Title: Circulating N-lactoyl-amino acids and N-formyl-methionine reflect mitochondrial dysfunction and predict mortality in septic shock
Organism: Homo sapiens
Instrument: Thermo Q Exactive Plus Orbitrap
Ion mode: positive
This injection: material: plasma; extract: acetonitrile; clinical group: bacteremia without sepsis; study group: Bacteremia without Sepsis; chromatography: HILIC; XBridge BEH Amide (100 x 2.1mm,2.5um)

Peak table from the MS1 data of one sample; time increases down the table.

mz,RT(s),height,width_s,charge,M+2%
271.227,853,3.9e4,7,-,-
226.107,853,3.6e4,80,-,-
334.913,853,3.0e4,20,-,-
134.118,854,1.1e5,21,-,-
217.107,854,9.6e4,18,-,-
185.081,854,6.5e4,12,-,-
299.258,854,5.9e4,5,-,-
202.107,854,4.2e4,13,-,-
155.107,854,4.2e4,47,-,-
192.088,854,4.0e4,12,-,-
197.988,854,3.9e4,55,-,-
161.082,854,2.9e4,25,-,-
172.133,855,1.0e5,11,-,-
109.101,855,5.5e4,25,-,-
108.056,855,5.4e4,20,-,-
223.064,855,4.4e4,11,-,-
186.149,855,3.7e4,11,-,-
122.071,857,1.6e5,11,-,-
339.264,857,1.4e5,7,-,-
220.133,857,5.5e4,8,-,-
154.061,857,3.0e4,54,-,-
120.056,858,2.1e5,16,-,-
316.188,858,1.4e5,7,-,-
329.005,858,1.4e5,8,-,-
327.008,858,1.3e5,8,-,-
136.062,858,1.1e5,516,-,-
137.071,858,1.0e5,16,-,-
214.180,858,9.5e4,7,-,-
126.066,858,7.9e4,29,-,-
200.165,858,7.4e4,7,-,-
143.118,858,6.9e4,13,-,-
288.004,858,6.6e4,41,-,-
399.250,858,6.3e4,7,-,-
294.206,858,5.8e4,7,-,-
173.082,858,5.6e4,13,-,-
149.082,858,5.1e4,18,-,-
199.169,858,4.9e4,13,-,-
332.162,858,4.5e4,7,-,-
98.984,858,4.4e4,9,-,-
163.075,858,4.0e4,9,-,-
135.067,858,3.8e4,24,-,-
177.055,858,3.7e4,8,-,-
331.002,858,3.7e4,12,-,-
227.175,858,3.6e4,12,-,-
163.098,858,3.3e4,14,-,-
159.067,858,3.1e4,11,-,-
228.196,859,2.0e5,8,1,-
279.159,859,1.4e5,11,1,-
134.071,859,9.6e4,17,-,-
174.077,859,7.9e4,12,-,-
432.238,859,6.2e4,11,1,-
158.154,859,5.1e4,11,-,-
362.151,859,4.8e4,16,-,-
473.265,859,4.2e4,8,-,-
179.118,859,3.3e4,11,-,-
148.087,859,3.1e4,22,-,-
149.023,861,3.5e5,14,1,-
91.054,861,1.6e5,17,-,-
205.086,861,1.0e5,13,-,-
415.211,861,9.6e4,9,1,-
228.232,861,4.6e4,43,-,-
288.253,862,7.5e4,12,-,-
262.238,862,7.4e4,11,-,-
258.243,862,5.0e4,9,-,-
358.201,862,4.3e4,9,-,-
290.269,863,5.6e5,9,1,-
313.143,863,3.1e5,16,1,-
256.263,863,7.7e4,9,-,-
282.279,863,5.9e4,9,-,-
318.300,863,5.6e4,9,-,-
353.266,863,2.9e4,7,-,-
188.176,864,1.5e5,50,1,-
217.083,864,3.9e4,16,-,-
758.569,866,1.0e5,9,1,-
198.185,866,3.3e4,16,-,-
125.107,867,1.1e5,11,-,-
142.123,868,1.0e5,20,-,-
111.092,868,6.5e4,50,-,-
297.022,868,4.6e4,93,-,-
786.600,868,3.9e4,11,-,-
392.287,868,2.9e4,375,-,-
122.096,870,6.6e5,8,1,-
258.279,870,9.0e4,11,1,-
172.169,870,3.8e4,9,-,-
274.274,872,6.6e4,7,-,-
278.903,872,5.8e4,96,-,-
156.138,872,4.0e4,20,-,-
246.243,874,1.8e5,7,1,-
353.027,874,7.5e4,38,-,-
261.077,874,5.9e4,88,-,-
361.020,874,4.6e4,38,-,-
218.936,874,3.5e4,158,-,-
337.049,875,5.5e4,39,-,-
302.939,875,3.7e4,51,-,-
242.973,875,3.4e4,45,-,-
218.211,878,4.2e4,8,-,-
139.123,879,6.7e4,11,-,-
346.310,882,1.0e5,8,1,-
219.174,882,4.1e4,7,-,-
318.060,882,3.2e4,55,-,-
216.099,882,2.9e4,18,-,-
359.124,883,2.4e5,64,1,-
304.300,883,1.8e5,9,1,-
281.048,883,1.7e5,83,-,-
339.038,883,1.2e5,46,-,-
315.067,883,1.1e5,37,-,-
348.326,883,1.1e5,8,-,-
430.161,883,1.1e5,160,1,-
396.916,883,8.2e4,50,-,-
330.098,883,6.2e4,96,-,-
375.098,883,5.7e4,63,-,-
304.899,883,4.6e4,71,-,-
332.331,883,3.6e4,14,-,-
233.201,883,2.9e4,9,-,-
230.248,884,3.1e5,7,1,-
242.284,884,3.8e4,7,-,-
224.095,885,9.9e4,51,-,-
270.279,885,4.1e4,8,-,-
317.056,887,3.1e5,51,-,-
289.071,887,9.9e4,71,-,-
364.142,887,6.5e4,83,-,-
272.295,887,4.2e4,7,-,-
457.161,887,3.9e4,71,-,-
202.217,888,1.3e5,8,-,-
310.132,888,4.7e4,78,-,-
382.877,888,4.2e4,55,-,-
391.960,889,7.7e4,41,1,16
360.985,889,5.7e4,63,-,-
223.045,889,4.4e4,96,-,-
174.185,889,3.5e4,12,-,-
275.094,891,5.9e4,78,-,-
302.982,891,3.5e4,57,-,-
205.170,891,3.5e4,12,-,-
386.124,892,9.5e4,71,-,-
346.131,892,4.3e4,64,-,-
127.075,892,2.9e4,17,-,-
337.142,893,1.9e5,125,1,-
288.087,893,6.7e4,67,-,-
408.180,893,5.6e4,128,1,-
191.154,896,1.4e5,16,1,-
266.106,896,6.7e4,83,-,-
278.106,896,4.1e4,72,-,-
518.900,896,3.8e4,46,-,-
188.958,896,2.9e4,46,-,-
322.910,897,8.0e4,64,-,-
165.139,897,7.5e4,9,-,-
400.887,897,6.1e4,66,-,-
265.116,897,5.8e4,42,-,-
312.155,897,4.3e4,46,-,-
290.105,897,4.0e4,57,-,-
324.147,897,3.1e4,79,-,-
248.095,897,3.1e4,55,-,-
402.098,897,3.0e4,67,-,-
130.159,899,3.2e5,10,-,-
177.139,901,1.6e5,12,1,-
185.165,901,3.3e4,9,-,-
137.107,903,2.3e5,13,1,-
120.081,904,2.2e5,12,1,-
338.884,904,3.3e4,49,-,-
144.982,905,1.7e5,49,-,-
146.980,905,7.4e4,50,-,-
74.096,906,3.9e5,433,-,-
346.946,906,3.6e4,64,-,-
136.112,908,3.8e4,8,-,-
114.091,912,4.7e5,506,-,-
118.123,912,4.6e5,412,1,-
701.630,912,3.3e4,20,-,-
88.076,914,9.1e5,7,-,-
513.945,916,3.7e4,40,-,-
700.627,917,7.0e4,21,-,-
874.785,917,3.0e4,17,-,-
88.112,918,3.0e4,42,-,-
876.800,920,3.9e4,16,1,-
415.211,920,3.2e4,22,-,-
118.123,921,4.7e5,11,-,-
199.180,921,4.6e4,76,-,-
761.588,921,4.0e4,16,-,-
355.011,921,3.4e4,63,-,-
781.555,921,3.4e4,12,-,-
101.115,921,3.3e4,36,-,-
806.569,922,7.9e4,15,1,-
104.107,922,7.8e4,19,-,-
107.967,922,7.0e4,25,-,-
165.139,924,3.0e4,11,-,-
